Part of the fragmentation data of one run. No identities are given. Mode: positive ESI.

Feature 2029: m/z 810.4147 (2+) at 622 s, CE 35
MZ                    Relative intensity
===========================================
666.0608              12
680.0759              46
681.0242              10
736.5721              100
737.6381              19
787.8027              8
788.5464              10
801.7581              22
1164.4341             18
1165.4940             11

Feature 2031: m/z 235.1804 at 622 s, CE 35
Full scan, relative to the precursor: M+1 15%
MZ                    Relative intensity
===========================================
86.0722               100
87.1081               52
166.1567              7

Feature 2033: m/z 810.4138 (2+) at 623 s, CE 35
MZ                    Relative intensity
===========================================
666.0262              12
680.0035              47
681.0608              10
722.6601              13
736.5593              100
737.5329              21
788.5889              10
801.7631              13
1164.4696             21
1165.5433             10

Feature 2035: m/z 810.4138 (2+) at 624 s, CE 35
MZ                    Relative intensity
===========================================
666.1146              17
680.0777              75
681.1042              17
722.6418              17
736.3314              86
737.0053              100
788.3289              34
801.8501              47
1164.4576             27
1165.4746             18

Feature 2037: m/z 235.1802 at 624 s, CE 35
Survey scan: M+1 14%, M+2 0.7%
MZ                    Relative intensity
===========================================
86.0914               100
87.0446               55
166.0615              9

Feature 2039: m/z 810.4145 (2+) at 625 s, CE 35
MZ                    Relative intensity
===========================================
666.0516              13
679.7574              29
680.5191              28
722.6166              13
736.5622              100
737.5204              22
788.1159              14
801.7545              14
1164.4249             20
1165.4717             13

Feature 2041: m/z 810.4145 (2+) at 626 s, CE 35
MZ                    Relative intensity
===========================================
666.1031              20
679.8193              47
680.5221              50
722.3889              14
736.3561              100
737.0523              89
788.5532              16
801.8939              48
1164.4196             30
1165.4365             19

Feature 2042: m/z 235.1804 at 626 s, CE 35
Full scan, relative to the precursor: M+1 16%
MZ                    Relative intensity
===========================================
86.0679               100
87.0723               5

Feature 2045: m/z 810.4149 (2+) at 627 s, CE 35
MZ                    Relative intensity
===========================================
666.0673              12
680.0813              51
681.1159              9
722.6876              13
736.5966              100
737.5252              23
788.0195              15
801.7450              13
1164.4006             21
1165.4885             13

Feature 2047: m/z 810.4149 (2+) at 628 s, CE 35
MZ                    Relative intensity
===========================================
666.5242              13
679.8295              37
680.4858              47
722.5946              23
736.3505              91
737.1430              100
788.5688              16
801.9919              45
1164.4465             28
1165.5010             20

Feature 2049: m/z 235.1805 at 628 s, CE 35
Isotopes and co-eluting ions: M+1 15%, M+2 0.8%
MZ                    Relative intensity
===========================================
86.0427               100
87.0860               55
166.1400              9

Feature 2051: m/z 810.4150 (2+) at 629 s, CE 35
MZ                    Relative intensity
===========================================
666.0047              23
680.0578              84
681.0827              16
722.6578              24
736.3763              100
737.1580              97
788.0941              26
801.8593              26
1164.4407             29
1165.5757             20

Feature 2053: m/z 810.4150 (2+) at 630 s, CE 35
MZ                    Relative intensity
===========================================
666.0704              13
679.8777              32
680.5529              24
722.6794              11
736.5915              100
737.5159              22
788.0775              14
801.8033              26
1164.4647             19
1165.4802             11

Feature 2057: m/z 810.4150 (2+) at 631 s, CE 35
MZ                    Relative intensity
===========================================
666.1083              13
679.9987              47
681.0305              9
736.5774              100
737.6438              20
788.0519              13
793.4465              8
801.6583              15
1164.4636             19
1165.5586             9

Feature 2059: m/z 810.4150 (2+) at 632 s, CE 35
MZ                    Relative intensity
===========================================
666.0161              13
679.7897              29
680.6445              31
722.5809              14
736.5672              100
737.5380              22
801.9350              36
1065.3468             10
1164.4805             19
1165.5469             13

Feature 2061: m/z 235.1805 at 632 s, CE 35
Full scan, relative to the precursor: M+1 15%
MZ                    Relative intensity
===========================================
86.0705               100
87.0821               54
166.1548              9

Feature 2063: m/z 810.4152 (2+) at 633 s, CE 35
MZ                    Relative intensity
===========================================
666.0272              19
680.0483              86
680.9915              16
722.6418              24
736.2875              100
737.0128              92
788.1270              23
801.8915              27
1164.3992             33
1165.4517             15

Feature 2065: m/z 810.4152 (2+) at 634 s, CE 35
MZ                    Relative intensity
===========================================
666.1432              10
679.8187              21
680.5392              32
736.5938              100
737.5945              19
787.8785              10
788.5641              8
801.7816              21
1164.4646             19
1165.4402             11

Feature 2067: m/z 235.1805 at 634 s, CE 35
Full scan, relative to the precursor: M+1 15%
MZ                    Relative intensity
===========================================
86.0560               100
87.0654               54
166.0452              8

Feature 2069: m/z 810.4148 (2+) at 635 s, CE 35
MZ                    Relative intensity
===========================================
666.0793              21
680.0587              80
681.0846              17
736.3857              100
737.0262              85
787.7869              14
788.5035              14
801.7538              22
1164.5151             29
1165.5509             16

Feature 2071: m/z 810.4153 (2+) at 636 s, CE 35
MZ                    Relative intensity
===========================================
666.0063              16
679.7826              40
680.4152              38
722.6184              20
736.3259              100
737.1656              100
788.6569              20
801.7650              37
1164.4513             31
1165.5466             17

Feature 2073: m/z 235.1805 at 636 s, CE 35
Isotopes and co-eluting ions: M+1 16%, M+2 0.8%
MZ                    Relative intensity
===========================================
86.0499               100
87.0486               49
166.0828              8

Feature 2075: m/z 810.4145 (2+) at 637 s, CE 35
MZ                    Relative intensity
===========================================
666.0471              22
680.0176              73
680.9805              20
722.6746              21
736.3765              100
737.1291              83
788.0738              26
801.8261              29
1164.4629             28
1165.4988             14

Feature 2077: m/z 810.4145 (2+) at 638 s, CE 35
MZ                    Relative intensity
===========================================
665.9874              10
679.7925              26
680.4846              25
722.6385              12
736.5670              100
737.5137              20
787.8795              12
801.7540              25
1164.4285             17
1165.5223             10

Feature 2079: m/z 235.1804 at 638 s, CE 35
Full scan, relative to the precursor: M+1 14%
MZ                    Relative intensity
===========================================
86.0427               100
87.0717               49
166.1156              8

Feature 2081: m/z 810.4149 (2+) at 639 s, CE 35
MZ                    Relative intensity
===========================================
666.1292              17
680.0483              70
681.0773              19
722.6398              18
736.4009              100
737.1387              81
788.6338              15
801.7325              19
1164.4305             27
1165.5216             17

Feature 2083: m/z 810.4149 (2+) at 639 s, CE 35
MZ                    Relative intensity
===========================================
666.0429              11
679.8262              24
680.4814              27
723.0584              8
736.6140              100
737.5375              16
788.0881              15
801.9822              26
1164.4465             18
1165.4928             10

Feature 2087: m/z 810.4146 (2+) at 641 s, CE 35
MZ                    Relative intensity
===========================================
665.8420              17
679.7750              49
680.5090              50
723.0637              14
736.3087              97
737.0169              100
788.0816              26
801.7404              24
1164.4418             32
1165.4966             20

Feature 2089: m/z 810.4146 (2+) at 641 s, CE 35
MZ                    Relative intensity
===========================================
666.4875              8
680.0993              49
681.1285              9
722.5578              12
736.5515              100
737.4349              17
788.5601              9
801.8521              22
1164.4509             18
1165.4381             11

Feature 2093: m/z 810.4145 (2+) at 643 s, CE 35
MZ                    Relative intensity
===========================================
666.5506              15
680.0994              90
681.1722              16
736.3603              100
737.0519              91
787.8242              17
788.5019              18
801.7915              24
1164.3943             34
1165.5245             22

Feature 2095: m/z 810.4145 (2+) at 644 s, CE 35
MZ                    Relative intensity
===========================================
666.0759              13
679.8251              27
680.4955              31
722.5640              14
736.5502              100
737.6142              27
788.5233              12
802.0483              27
1164.5062             18
1165.5393             13

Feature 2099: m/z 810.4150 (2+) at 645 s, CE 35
MZ                    Relative intensity
===========================================
665.8915              15
680.0482              82
681.0112              20
722.4091              16
736.2905              76
737.0375              100
788.1241              22
801.9627              17
1164.3621             30
1165.4663             17

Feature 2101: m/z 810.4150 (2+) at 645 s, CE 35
MZ                    Relative intensity
===========================================
679.7846              25
680.5011              29
722.6108              14
736.5700              100
737.3969              16
787.7816              9
788.5558              10
801.7310              27
1164.4221             21
1165.5157             13

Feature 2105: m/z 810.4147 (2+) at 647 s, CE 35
MZ                    Relative intensity
===========================================
665.8393              9
679.8453              27
680.5051              34
722.6450              13
736.5478              100
737.5643              20
788.2264              16
801.6862              14
1164.4508             20
1165.4666             13

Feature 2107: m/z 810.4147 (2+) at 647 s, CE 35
MZ                    Relative intensity
===========================================
666.0436              10
680.0591              48
681.0819              11
736.5953              100
737.6568              17
788.0282              14
801.8265              28
1065.4270             8
1164.4900             16
1165.4413             11

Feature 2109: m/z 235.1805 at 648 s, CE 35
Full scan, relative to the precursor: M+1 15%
MZ                    Relative intensity
===========================================
86.0702               100
87.0376               56
166.0469              8

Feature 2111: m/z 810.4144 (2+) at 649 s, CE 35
MZ                    Relative intensity
===========================================
680.0642              50
681.1309              11
722.6411              14
736.5398              100
737.5159              23
788.0939              16
801.6983              12
1164.4410             20
1165.4866             12
1221.5400             9

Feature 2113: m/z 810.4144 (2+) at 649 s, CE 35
MZ                    Relative intensity
===========================================
666.1337              18
680.1161              88
722.5820              23
736.3868              100
737.0529              92
788.1171              27
802.0391              47
1065.3958             14
1164.4131             30
1165.5183             18

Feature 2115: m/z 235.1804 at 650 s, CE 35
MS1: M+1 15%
MZ                    Relative intensity
===========================================
86.0882               100
87.0305               51
166.0688              8

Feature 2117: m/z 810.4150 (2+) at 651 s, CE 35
MZ                    Relative intensity
===========================================
666.5790              8
679.7346              27
680.5054              24
722.5638              12
736.5336              100
737.6616              19
788.0217              12
801.7114              11
1164.4238             18
1165.4663             9

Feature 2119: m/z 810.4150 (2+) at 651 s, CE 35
MZ                    Relative intensity
===========================================
666.0601              10
679.8307              25
680.4843              28
722.6760              11
736.6187              100
737.5605              17
788.1404              17
802.0964              26
1164.4858             19
1165.4270             11

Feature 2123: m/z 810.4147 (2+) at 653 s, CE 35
MZ                    Relative intensity
===========================================
679.7659              42
680.3939              31
681.0349              18
722.5920              19
736.3118              89
737.0766              100
788.0914              26
801.7525              24
1164.4435             31
1165.4756             21

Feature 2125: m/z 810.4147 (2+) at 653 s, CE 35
MZ                    Relative intensity
===========================================
665.9702              11
680.0386              46
681.0265              12
722.6757              13
736.5698              100
737.5418              21
788.0968              14
801.7214              23
1164.4514             18
1165.5000             11

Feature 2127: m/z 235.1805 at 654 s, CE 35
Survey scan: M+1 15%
MZ                    Relative intensity
===========================================
86.0811               100
87.0790               55
166.1073              9

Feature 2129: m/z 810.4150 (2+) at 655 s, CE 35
MZ                    Relative intensity
===========================================
666.0161              19
680.0264              79
722.6898              18
736.3351              97
737.0601              100
788.0295              26
801.6791              22
1164.4349             28
1165.4341             19
1221.5389             16

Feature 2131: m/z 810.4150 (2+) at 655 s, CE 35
MZ                    Relative intensity
===========================================
679.7993              37
680.5542              41
722.6121              21
736.3753              100
737.1181              88
787.8412              15
788.5507              14
802.0618              43
1164.4083             30
1165.4805             18

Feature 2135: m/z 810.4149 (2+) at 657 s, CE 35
MZ                    Relative intensity
===========================================
666.0473              13
680.0004              52
681.0284              10
722.7881              18
736.5336              100
737.5024              19
788.0981              13
801.7790              12
1164.4371             19
1165.4701             11

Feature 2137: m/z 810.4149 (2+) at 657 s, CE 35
MZ                    Relative intensity
===========================================
666.1308              17
680.0114              70
680.9426              16
736.2968              74
737.0873              100
787.8364              14
788.5200              17
801.9206              57
1164.4131             27
1165.4968             16

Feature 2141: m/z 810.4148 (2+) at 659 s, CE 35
MZ                    Relative intensity
===========================================
666.0826              24
679.8799              55
680.6672              49
722.6210              23
736.3887              100
737.1025              96
788.0377              26
801.7507              20
1164.4395             34
1165.5005             18

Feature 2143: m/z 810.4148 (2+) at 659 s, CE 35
MZ                    Relative intensity
===========================================
680.0706              86
681.1072              21
722.6436              23
736.3930              100
737.0543              90
788.1295              28
793.5385              16
801.9836              44
1164.3972             31
1165.4631             22

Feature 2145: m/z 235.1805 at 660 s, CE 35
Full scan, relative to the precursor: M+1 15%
MZ                    Relative intensity
===========================================
86.0816               100
87.0468               54
166.2018              9

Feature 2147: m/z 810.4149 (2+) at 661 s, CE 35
MZ                    Relative intensity
===========================================
666.5533              8
680.0467              48
680.9661              9
722.6287              12
736.5767              100
737.5800              15
788.0728              17
801.7397              12
1164.3940             18
1165.4276             12

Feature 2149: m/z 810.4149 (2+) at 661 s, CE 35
MZ                    Relative intensity
===========================================
665.8849              8
680.0822              51
681.1729              9
736.5538              100
737.5577              24
788.0771              15
801.7938              23
1065.4564             9
1164.4324             18
1165.5095             12

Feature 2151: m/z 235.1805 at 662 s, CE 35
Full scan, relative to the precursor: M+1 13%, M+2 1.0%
MZ                    Relative intensity
===========================================
86.0720               100
87.0657               55
166.1799              7

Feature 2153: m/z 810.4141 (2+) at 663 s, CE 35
MZ                    Relative intensity
===========================================
666.0542              13
680.0864              52
722.5801              11
736.5552              100
737.4958              18
788.1240              17
801.8733              13
1164.3750             18
1165.4587             13
1221.5311             9

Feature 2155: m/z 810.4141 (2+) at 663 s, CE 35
MZ                    Relative intensity
===========================================
666.0598              21
680.0346              88
681.0577              16
722.6760              20
736.3540              98
737.0554              100
788.1448              24
801.7982              49
1164.4845             33
1165.4713             18

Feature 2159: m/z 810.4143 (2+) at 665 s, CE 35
MZ                    Relative intensity
===========================================
666.6038              13
679.8127              43
680.5116              50
722.6087              24
736.3116              93
737.0170              100
788.5265              20
801.7879              19
1164.4117             28
1165.4651             20

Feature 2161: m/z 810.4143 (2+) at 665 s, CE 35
MZ                    Relative intensity
===========================================
666.0228              11
680.0522              56
681.0849              8
722.6685              12
736.6037              100
737.4860              15
788.6183              12
801.7319              26
1164.4911             21
1165.4662             9

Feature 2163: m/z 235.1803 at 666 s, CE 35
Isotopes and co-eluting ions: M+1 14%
MZ                    Relative intensity
===========================================
86.0874               100
87.0579               53
166.1521              8

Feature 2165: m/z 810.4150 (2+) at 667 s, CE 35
MZ                    Relative intensity
===========================================
666.5356              11
679.7974              29
680.4604              32
736.5574              100
737.6060              27
788.0666              14
801.9461              15
1065.4431             10
1164.4910             22
1165.4585             13

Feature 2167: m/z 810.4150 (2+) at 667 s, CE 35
MZ                    Relative intensity
===========================================
666.0889              12
679.7547              25
680.5433              30
722.6204              13
736.5807              100
737.5870              18
788.3588              9
801.8074              28
1164.4280             18
1165.4535             11

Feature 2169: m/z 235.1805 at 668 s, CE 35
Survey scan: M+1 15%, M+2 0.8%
MZ                    Relative intensity
===========================================
86.0709               100
87.0428               53
166.1532              9

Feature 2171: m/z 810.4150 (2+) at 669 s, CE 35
MZ                    Relative intensity
===========================================
666.5804              11
679.7835              25
680.5302              31
722.6862              11
736.5224              100
737.5204              20
788.0403              16
801.9485              15
1164.4523             20
1165.5195             11

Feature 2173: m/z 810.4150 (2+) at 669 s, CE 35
MZ                    Relative intensity
===========================================
666.0648              11
679.8068              23
680.5125              29
722.6960              11
736.5782              100
737.5792              22
788.0478              14
801.9398              31
1164.3938             19
1165.5084             10

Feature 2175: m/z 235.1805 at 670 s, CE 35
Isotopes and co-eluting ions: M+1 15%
MZ                    Relative intensity
===========================================
86.0456               100
87.0543               50
166.1104              6

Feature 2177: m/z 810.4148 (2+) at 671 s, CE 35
MZ                    Relative intensity
===========================================
679.7805              29
680.5396              29
722.6387              12
736.5346              100
737.6311              22
788.6198              8
801.7525              16
1164.4268             19
1165.4807             12
1221.4370             9

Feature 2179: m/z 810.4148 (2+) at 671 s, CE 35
MZ                    Relative intensity
===========================================
679.8433              28
680.4506              18
681.0867              8
722.6510              11
736.5977              100
737.5792              16
787.8600              10
802.0256              23
1164.5201             17
1165.4951             10

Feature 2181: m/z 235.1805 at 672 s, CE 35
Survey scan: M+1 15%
MZ                    Relative intensity
===========================================
86.0448               100
87.0830               50
166.1355              8

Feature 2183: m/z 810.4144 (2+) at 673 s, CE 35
MZ                    Relative intensity
===========================================
679.7552              25
680.4651              22
723.0508              10
736.5771              100
737.5746              13
787.8455              11
788.5854              9
801.7701              15
1164.4819             19
1165.4041             8

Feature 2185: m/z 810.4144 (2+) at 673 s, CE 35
MZ                    Relative intensity
===========================================
666.0776              20
679.8911              57
680.6554              47
723.0688              17
736.3503              99
737.0464              100
788.0707              26
801.9016              58
1164.5239             33
1165.5071             18

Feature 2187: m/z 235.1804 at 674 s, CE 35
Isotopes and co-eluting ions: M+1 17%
MZ                    Relative intensity
===========================================
86.0831               100
87.0579               54
166.0983              8

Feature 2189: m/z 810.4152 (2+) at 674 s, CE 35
MZ                    Relative intensity
===========================================
666.0123              13
679.7744              29
680.5018              28
722.5263              18
736.5069              100
737.4675              24
788.2073              15
801.7225              20
1164.4692             17
1165.5081             12

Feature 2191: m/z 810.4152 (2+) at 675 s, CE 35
MZ                    Relative intensity
===========================================
680.0936              75
681.0631              20
722.6564              20
736.4000              100
737.1236              100
788.1005              22
801.8964              51
1164.4482             31
1165.4600             19
1221.5199             12

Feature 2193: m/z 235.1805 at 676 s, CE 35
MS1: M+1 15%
MZ                    Relative intensity
===========================================
86.0772               100
87.0720               55
166.1553              9

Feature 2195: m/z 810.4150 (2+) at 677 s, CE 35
MZ                    Relative intensity
===========================================
666.0959              22
680.0182              79
722.6253              24
736.3071              100
737.0880              97
788.1306              28
801.8558              28
1065.4886             16
1164.4254             30
1165.4861             22

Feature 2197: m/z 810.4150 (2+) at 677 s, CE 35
MZ                    Relative intensity
===========================================
666.0499              19
680.0374              76
681.0231              17
722.6274              19
736.3772              100
737.0355              88
788.0804              29
801.9584              48
1164.4661             32
1165.5031             19

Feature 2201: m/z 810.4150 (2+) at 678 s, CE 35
MZ                    Relative intensity
===========================================
666.0624              12
680.0623              51
681.0314              9
722.6362              13
736.5900              100
737.4750              20
788.0615              15
802.0422              12
1164.4243             20
1165.4758             10

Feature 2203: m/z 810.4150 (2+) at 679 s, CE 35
MZ                    Relative intensity
===========================================
680.0550              91
681.0693              23
722.5637              21
736.3019              100
736.9359              92
737.5836              38
788.1263              31
801.9666              60
1164.3889             35
1165.5027             24

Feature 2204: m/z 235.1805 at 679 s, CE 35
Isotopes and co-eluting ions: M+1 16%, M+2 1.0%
MZ                    Relative intensity
===========================================
86.0565               100
87.0297               6

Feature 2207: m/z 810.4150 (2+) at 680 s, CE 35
MZ                    Relative intensity
===========================================
666.0716              13
679.7411              28
680.5502              25
722.5401              12
736.5485              100
737.5366              18
788.0735              15
801.7684              14
1164.3884             17
1165.4633             12

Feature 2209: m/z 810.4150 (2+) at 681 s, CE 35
MZ                    Relative intensity
===========================================
666.0698              13
679.7844              26
680.5850              33
722.5773              11
736.5666              100
737.3943              17
787.9440              10
801.7844              27
1164.4777             16
1165.5444             12

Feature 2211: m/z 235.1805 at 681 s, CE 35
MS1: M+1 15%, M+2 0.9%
MZ                    Relative intensity
===========================================
86.0758               100
87.0542               56
166.1179              7

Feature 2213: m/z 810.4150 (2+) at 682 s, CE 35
MZ                    Relative intensity
===========================================
666.0362              14
680.0096              53
680.8642              8
722.5663              12
736.5988              100
737.5247              20
788.0941              14
801.8444              15
1164.4419             21
1165.4685             14

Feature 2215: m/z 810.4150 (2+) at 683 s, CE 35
MZ                    Relative intensity
===========================================
666.0650              20
680.0440              82
681.0696              19
723.0084              16
736.3809              100
737.0441              92
788.0804              26
801.7987              43
1164.4751             29
1165.4800             18

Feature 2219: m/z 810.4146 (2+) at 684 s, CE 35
MZ                    Relative intensity
===========================================
666.0408              13
680.0519              51
681.0829              10
736.5967              100
737.5281              19
787.8121              10
788.4904              9
801.8456              15
1164.4369             19
1165.5046             12

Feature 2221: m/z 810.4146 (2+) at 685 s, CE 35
MZ                    Relative intensity
===========================================
666.0428              19
679.8007              40
680.4847              42
722.5958              17
736.2806              84
737.1130              100
788.4313              18
801.8834              43
1164.4323             29
1165.5223             17

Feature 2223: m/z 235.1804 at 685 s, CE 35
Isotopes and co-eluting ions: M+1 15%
MZ                    Relative intensity
===========================================
86.0783               100
87.0843               53
166.1286              8

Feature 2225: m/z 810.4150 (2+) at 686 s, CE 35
MZ                    Relative intensity
===========================================
666.1235              18
680.0790              73
681.0145              14
722.5981              21
736.3924              100
737.1098              80
788.0883              23
801.7380              19
1164.4308             28
1165.5084             18

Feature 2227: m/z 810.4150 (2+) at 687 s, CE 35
MZ                    Relative intensity
===========================================
679.8041              25
680.4067              20
722.6594              13
736.5536              100
737.5907              23
787.7960              10
788.5639              12
801.7737              25
1164.4213             17
1165.5062             11

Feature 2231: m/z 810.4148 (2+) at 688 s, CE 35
MZ                    Relative intensity
===========================================
679.8439              43
680.4968              50
722.3990              13
736.3818              100
737.0327              83
787.9163              15
788.6865              16
802.0407              18
1164.4136             31
1165.4738             21

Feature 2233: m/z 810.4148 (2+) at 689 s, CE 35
MZ                    Relative intensity
===========================================
666.0561              10
680.0786              45
723.1315              9
736.5749              100
737.4836              21
787.8273              11
788.5943              10
801.9272              26
1164.4176             17
1165.5212             14

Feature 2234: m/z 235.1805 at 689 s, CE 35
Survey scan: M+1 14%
MZ                    Relative intensity
===========================================
86.0567               100
87.0847               6

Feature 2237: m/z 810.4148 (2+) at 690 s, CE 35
MZ                    Relative intensity
===========================================
666.0544              14
680.0486              50
681.1011              11
722.6211              13
736.5607              100
737.5633              19
787.8551              10
801.7213              13
1164.4806             20
1165.4977             12

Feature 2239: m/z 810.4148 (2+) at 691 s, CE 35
MZ                    Relative intensity
===========================================
666.0771              18
679.7837              45
680.5364              48
736.3615              80
736.9908              100
788.1110              25
801.7599              43
1065.3824             14
1164.4832             31
1165.5321             22

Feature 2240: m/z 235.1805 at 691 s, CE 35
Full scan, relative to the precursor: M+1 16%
MZ                    Relative intensity
===========================================
86.0556               100
87.1207               6

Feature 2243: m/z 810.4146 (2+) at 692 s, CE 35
MZ                    Relative intensity
===========================================
679.8799              35
680.5307              29
736.5610              100
737.5164              18
788.5193              12
801.8017              13
1065.3264             9
1164.4520             19
1165.4871             11
1221.5187             8

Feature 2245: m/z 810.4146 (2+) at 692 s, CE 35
MZ                    Relative intensity
===========================================
666.0953              11
680.0488              47
681.0667              11
722.6453              12
736.6292              100
737.3838              14
788.0842              14
801.8976              30
1164.4607             19
1165.4863             9

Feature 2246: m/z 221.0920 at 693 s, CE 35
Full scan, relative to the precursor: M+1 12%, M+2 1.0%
MZ                    Relative intensity
===========================================
175.0742              100
176.0909              8
203.2054              5
204.0977              5

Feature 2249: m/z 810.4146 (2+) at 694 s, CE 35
MZ                    Relative intensity
===========================================
679.8076              46
680.4930              54
736.3052              100
736.9955              100
788.4957              17
801.7866              22
1065.4054             14
1164.5059             33
1165.4758             21
1221.4941             14

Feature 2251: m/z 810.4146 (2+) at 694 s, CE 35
MZ                    Relative intensity
===========================================
666.0444              12
680.0295              51
681.0550              12
722.9979              10
736.5464              100
737.5510              23
788.5414              11
801.7430              27
1164.3904             19
1165.5177             13

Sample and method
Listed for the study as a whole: Jatropha curcas, blank sample
Instrument: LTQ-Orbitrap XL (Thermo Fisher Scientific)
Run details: organism: Jatropha curcas; tissue: fruit; dev stage: stage 4
Data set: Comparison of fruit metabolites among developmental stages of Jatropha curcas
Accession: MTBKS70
